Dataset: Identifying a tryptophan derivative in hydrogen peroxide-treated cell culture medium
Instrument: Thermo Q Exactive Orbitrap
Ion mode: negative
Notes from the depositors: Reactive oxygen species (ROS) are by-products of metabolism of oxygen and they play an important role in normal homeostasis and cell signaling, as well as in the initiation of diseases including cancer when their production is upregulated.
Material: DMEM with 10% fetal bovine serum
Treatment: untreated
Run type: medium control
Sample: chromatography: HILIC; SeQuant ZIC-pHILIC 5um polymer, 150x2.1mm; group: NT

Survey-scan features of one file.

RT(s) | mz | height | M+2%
661 | 328.0275 | 3.3e4 | -
661 | 185.1540 | 2.5e4 | -
661 | 116.9585 | 2.4e4 | -
661 | 156.9810 | 2.4e4 | -
662 | 267.0852 | 2.4e5 | -
662 | 85.0284 | 9.3e4 | -
662 | 74.9926 | 9.1e4 | -
662 | 270.0953 | 8.3e4 | -
662 | 416.1414 | 6.8e4 | -
662 | 192.0870 | 4.0e4 | -
662 | 95.0127 | 3.8e4 | -
662 | 116.9274 | 3.2e4 | -
662 | 114.9367 | 2.5e4 | -
663 | 91.0389 | 7.5e4 | -
663 | 186.0513 | 6.5e4 | -
663 | 149.0448 | 5.5e4 | -
663 | 547.1697 | 3.6e4 | -
663 | 139.9835 | 3.6e4 | -
663 | 281.9229 | 2.8e4 | -
663 | 99.0440 | 2.5e4 | -
663 | 172.0612 | 2.4e4 | -
665 | 366.1092 | 1.7e5 | -
665 | 361.0074 | 1.6e5 | -
665 | 288.0759 | 1.6e5 | -
665 | 328.0586 | 1.0e5 | -
665 | 136.8621 | 6.4e4 | -
665 | 228.0616 | 5.4e4 | -
665 | 348.1046 | 4.5e4 | -
665 | 199.1698 | 4.3e4 | -
665 | 240.0618 | 4.0e4 | -
665 | 111.0076 | 3.1e4 | -
665 | 279.9257 | 2.8e4 | -
665 | 307.1711 | 2.6e4 | -
665 | 438.9852 | 2.4e4 | -
666 | 108.0114 | 2.0e5 | -
666 | 329.0557 | 1.4e5 | -
666 | 311.0934 | 1.1e5 | -
666 | 330.1422 | 6.9e4 | -
666 | 277.0606 | 6.5e4 | -
666 | 204.0170 | 6.2e4 | -
666 | 325.1255 | 5.7e4 | -
666 | 272.0887 | 4.6e4 | -
666 | 273.0859 | 4.5e4 | -
666 | 323.1103 | 4.4e4 | -
666 | 154.0270 | 4.2e4 | -
666 | 368.9873 | 3.5e4 | -
666 | 306.9761 | 3.2e4 | -
666 | 309.0868 | 3.1e4 | -
666 | 131.0833 | 2.7e4 | -
666 | 162.0529 | 2.5e4 | -
668 | 132.0557 | 2.4e5 | -
668 | 320.0242 | 2.2e5 | 10
668 | 145.0511 | 1.8e5 | -
668 | 131.0353 | 1.7e5 | -
668 | 91.0290 | 1.4e5 | -
668 | 157.0512 | 1.0e5 | -
668 | 152.5336 | 1.0e5 | -
668 | 153.0322 | 9.5e4 | -
668 | 130.0400 | 9.0e4 | -
668 | 196.0538 | 8.8e4 | -
668 | 171.0668 | 8.8e4 | -
668 | 105.0447 | 8.5e4 | -
668 | 171.1382 | 8.2e4 | -
668 | 186.0779 | 8.1e4 | -
668 | 161.0559 | 7.3e4 | -
668 | 159.0669 | 6.9e4 | -
668 | 150.0663 | 6.9e4 | -
668 | 383.1008 | 6.6e4 | -
668 | 90.0087 | 6.3e4 | -
668 | 121.0396 | 6.0e4 | -
668 | 189.0776 | 5.9e4 | -
668 | 301.1284 | 5.8e4 | -
668 | 175.0618 | 5.6e4 | -
668 | 172.0620 | 5.5e4 | -
668 | 162.0664 | 5.2e4 | -
668 | 198.0779 | 4.3e4 | -
668 | 160.0507 | 4.2e4 | -
668 | 95.0240 | 4.2e4 | -
668 | 144.0558 | 4.1e4 | -
668 | 116.0244 | 4.0e4 | -
668 | 214.0731 | 3.9e4 | -
668 | 308.1118 | 3.9e4 | -
668 | 484.1562 | 3.4e4 | -
668 | 187.0616 | 3.4e4 | -
668 | 138.0662 | 3.4e4 | -
668 | 161.0823 | 3.3e4 | -
668 | 184.0318 | 3.3e4 | -
668 | 225.0891 | 3.1e4 | -
668 | 125.0346 | 3.1e4 | -
668 | 331.0722 | 3.0e4 | -
668 | 108.0556 | 2.9e4 | -
668 | 158.0463 | 2.7e4 | -
668 | 213.0889 | 2.5e4 | -
668 | 200.0935 | 2.5e4 | -
668 | 243.0621 | 2.4e4 | -
668 | 133.0396 | 2.4e4 | -
669 | 163.0617 | 1.6e5 | -
669 | 133.0510 | 1.5e5 | -
669 | 136.0507 | 1.1e5 | -
669 | 120.0557 | 9.0e4 | -
